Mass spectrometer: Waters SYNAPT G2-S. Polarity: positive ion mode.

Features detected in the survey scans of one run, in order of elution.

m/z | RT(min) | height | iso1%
522.5946 | 21.79 | 6.5e2 | -
585.2871 | 21.79 | 6.4e2 | -
655.0783 | 21.79 | 6.3e2 | -
513.1995 | 21.79 | 6.1e2 | -
213.8465 | 21.79 | 5.7e2 | -
278.1077 | 21.79 | 5.5e2 | -
764.2814 | 21.87 | 1.2e3 | -
533.3437 | 21.87 | 1.0e3 | -
649.4160 | 21.87 | 9.2e2 | -
643.2114 | 21.87 | 5.3e2 | -
737.4710 | 21.87 | 4.8e2 | -
786.3253 | 21.93 | 1.2e3 | -
783.1847 | 21.93 | 1.1e3 | -
615.1805 | 21.93 | 6.7e2 | -
773.1779 | 21.93 | 6.3e2 | -
658.0731 | 22.01 | 9.2e2 | -
192.1379 | 22.01 | 8.5e2 | -
449.2401 | 22.01 | 7.2e2 | -
718.2532 | 22.01 | 6.2e2 | -
323.1279 | 22.01 | 5.3e2 | -
848.2340 | 22.07 | 1.9e3 | -
711.1771 | 22.07 | 1.3e3 | -
515.5344 | 22.07 | 1.2e3 | -
825.2583 | 22.07 | 1.1e3 | -
839.2577 | 22.07 | 9.5e2 | -
284.1364 | 22.07 | 8.5e2 | -
756.1255 | 22.07 | 7.9e2 | -
581.1744 | 22.07 | 7.9e2 | -
687.1618 | 22.07 | 7.7e2 | -
504.1050 | 22.07 | 7.2e2 | -
813.2690 | 22.07 | 6.4e2 | -
765.2758 | 22.07 | 6.0e2 | -
237.1958 | 22.16 | 9.2e2 | -
807.2952 | 22.16 | 8.8e2 | -
671.1849 | 22.16 | 8.1e2 | -
329.3153 | 22.16 | 7.6e2 | -
731.1906 | 22.22 | 2.3e3 | -
785.3003 | 22.22 | 1.5e3 | -
825.1441 | 22.22 | 1.4e3 | -
451.1350 | 22.22 | 1.2e3 | -
738.2710 | 22.22 | 8.7e2 | -
611.3470 | 22.22 | 7.7e2 | -
371.2257 | 22.22 | 6.3e2 | -
306.3051 | 22.22 | 5.1e2 | -
153.1020 | 22.22 | 4.3e2 | -
782.2482 | 22.28 | 1.7e3 | -
787.3220 | 22.28 | 9.5e2 | -
227.1828 | 22.28 | 8.3e2 | -
409.2817 | 22.28 | 7.9e2 | -
662.2203 | 22.28 | 7.8e2 | -
821.2344 | 22.28 | 5.8e2 | -
600.1555 | 22.28 | 5.2e2 | -
675.0430 | 22.36 | 1.6e3 | 40
814.2109 | 22.36 | 1.4e3 | -
635.0973 | 22.36 | 1.1e3 | -
801.2016 | 22.36 | 7.5e2 | -
493.2674 | 22.36 | 7.3e2 | -
543.1257 | 22.36 | 6.9e2 | -
102.0910 | 22.36 | 4.2e2 | -
837.1943 | 22.42 | 1.5e3 | -
768.3100 | 22.42 | 1.0e3 | -
320.7153 | 22.42 | 5.3e2 | -
103.9558 | 22.42 | 5.2e2 | -
618.0961 | 22.50 | 2.1e3 | -
743.2340 | 22.50 | 1.9e3 | -
661.1096 | 22.50 | 1.9e3 | -
134.1172 | 22.50 | 1.3e3 | -
836.2432 | 22.50 | 1.1e3 | -
774.2271 | 22.50 | 8.4e2 | -
609.1573 | 22.50 | 8.3e2 | -
525.2155 | 22.50 | 8.0e2 | -
605.3938 | 22.50 | 7.6e2 | -
365.2760 | 22.50 | 5.2e2 | -
762.2014 | 22.56 | 1.5e3 | -
684.0882 | 22.56 | 1.1e3 | -
713.2234 | 22.56 | 1.0e3 | -
662.1566 | 22.56 | 9.7e2 | -
748.1697 | 22.56 | 8.0e2 | -
581.1408 | 22.56 | 7.2e2 | -
845.2223 | 22.56 | 6.6e2 | -
237.2328 | 22.56 | 5.9e2 | -
835.1828 | 22.64 | 1.9e3 | -
635.1075 | 22.64 | 1.7e3 | -
721.2546 | 22.64 | 1.5e3 | -
818.2371 | 22.64 | 1.2e3 | -
744.2046 | 22.64 | 9.9e2 | -
623.1723 | 22.64 | 9.8e2 | -
639.1936 | 22.64 | 9.6e2 | -
747.2599 | 22.64 | 7.7e2 | -
847.2502 | 22.64 | 6.7e2 | -
826.1418 | 22.64 | 6.4e2 | -
671.0533 | 22.64 | 6.4e2 | -
680.1280 | 22.64 | 6.3e2 | -
792.1675 | 22.71 | 3.6e3 | -
509.3561 | 22.71 | 1.1e3 | -
589.1090 | 22.71 | 6.9e2 | -
278.1072 | 22.71 | 6.5e2 | -
655.0798 | 22.71 | 5.8e2 | -
539.1572 | 22.77 | 1.1e3 | -
811.2584 | 22.77 | 1.1e3 | -
807.2814 | 22.77 | 1.1e3 | -
752.2308 | 22.77 | 1.1e3 | -
142.0349 | 22.77 | 9.0e2 | -
765.1721 | 22.77 | 8.7e2 | -
691.2369 | 22.77 | 8.1e2 | -
497.2253 | 22.77 | 7.8e2 | -
331.2074 | 22.77 | 7.7e2 | -
178.1433 | 22.77 | 6.2e2 | -
486.0869 | 22.77 | 5.3e2 | -
639.1828 | 22.85 | 1.5e3 | -
804.2253 | 22.85 | 1.3e3 | -
784.1454 | 22.85 | 1.2e3 | -
772.1850 | 22.85 | 8.5e2 | -
230.1508 | 22.85 | 7.9e2 | -
735.1657 | 22.85 | 7.6e2 | -
649.4229 | 22.85 | 6.7e2 | -
576.2666 | 22.85 | 6.3e2 | -
762.2231 | 22.91 | 1.1e3 | -
715.1652 | 22.91 | 8.7e2 | -
712.1830 | 22.91 | 6.8e2 | -
359.2384 | 22.91 | 6.3e2 | -
470.1104 | 22.91 | 5.5e2 | -
789.2233 | 22.99 | 1.1e3 | -
835.2538 | 22.99 | 1.1e3 | -
714.2157 | 22.99 | 8.3e2 | -
644.1415 | 22.99 | 7.9e2 | -
801.2180 | 22.99 | 6.6e2 | -
517.3478 | 22.99 | 6.6e2 | -
636.1036 | 22.99 | 6.1e2 | -
795.1285 | 22.99 | 5.8e2 | -
808.2861 | 22.99 | 5.2e2 | -
523.2997 | 23.05 | 9.3e2 | -
609.1607 | 23.05 | 8.1e2 | -
739.1446 | 23.05 | 7.7e2 | -
479.2741 | 23.05 | 7.3e2 | -
775.1987 | 23.05 | 6.1e2 | -
349.1845 | 23.13 | 1.1e3 | -
775.2212 | 23.13 | 1.1e3 | -
717.2519 | 23.13 | 1.0e3 | -
703.1495 | 23.13 | 8.3e2 | -
757.1684 | 23.13 | 7.3e2 | -
149.0599 | 23.13 | 6.9e2 | -
757.2492 | 23.13 | 6.4e2 | -
124.0868 | 23.13 | 6.3e2 | -
676.1066 | 23.13 | 4.7e2 | -
807.2976 | 23.19 | 9.8e2 | -
835.1677 | 23.19 | 9.4e2 | -
683.1897 | 23.19 | 7.6e2 | -
294.2056 | 23.19 | 6.2e2 | -
745.2258 | 23.26 | 9.8e2 | -
835.1941 | 23.26 | 8.8e2 | -
708.2626 | 23.26 | 8.8e2 | -
555.1304 | 23.26 | 8.0e2 | -
583.1754 | 23.26 | 7.6e2 | -
825.3045 | 23.34 | 1.1e3 | -
807.2469 | 23.34 | 6.7e2 | -
252.1698 | 23.34 | 5.5e2 | -
825.2888 | 23.40 | 1.4e3 | -
836.1823 | 23.40 | 9.7e2 | -
744.1840 | 23.40 | 7.7e2 | -
509.1781 | 23.40 | 7.0e2 | -
246.1257 | 23.40 | 6.7e2 | -
473.3212 | 23.40 | 5.6e2 | -
769.2409 | 23.48 | 8.3e2 | -
454.2116 | 23.48 | 6.7e2 | -
581.2684 | 23.48 | 6.2e2 | -
753.1313 | 23.48 | 6.1e2 | -
808.2997 | 23.48 | 5.5e2 | -
176.1062 | 23.48 | 4.5e2 | -
711.1750 | 23.54 | 1.2e3 | -
731.2008 | 23.54 | 1.2e3 | -
649.2379 | 23.54 | 7.5e2 | -
805.2623 | 23.54 | 5.9e2 | -
714.2239 | 23.54 | 5.2e2 | -
601.1181 | 23.54 | 4.6e2 | -
709.1356 | 23.62 | 1.3e3 | -
410.1848 | 23.62 | 1.2e3 | -
605.4000 | 23.62 | 6.4e2 | -
761.3208 | 23.62 | 6.2e2 | -
348.1558 | 23.62 | 5.9e2 | -
642.2070 | 23.68 | 1.1e3 | -
693.4466 | 23.68 | 8.4e2 | -
631.2286 | 23.68 | 6.8e2 | -
212.2013 | 23.68 | 6.1e2 | -
184.1694 | 23.68 | 6.1e2 | -
537.2907 | 23.68 | 6.1e2 | -
812.2752 | 23.74 | 9.2e2 | -
581.1745 | 23.74 | 6.9e2 | -
748.1666 | 23.74 | 6.7e2 | -
841.3932 | 23.74 | 6.7e2 | -
668.6138 | 23.74 | 6.5e2 | -
285.2891 | 23.74 | 5.9e2 | -
824.2770 | 23.83 | 2.7e3 | -
580.1426 | 23.83 | 1.1e3 | -
623.1549 | 23.83 | 1.1e3 | -
760.3088 | 23.83 | 8.9e2 | -
631.1428 | 23.83 | 8.8e2 | -
757.1914 | 23.83 | 8.6e2 | -
704.1438 | 23.83 | 8.3e2 | -
772.1851 | 23.83 | 6.5e2 | -
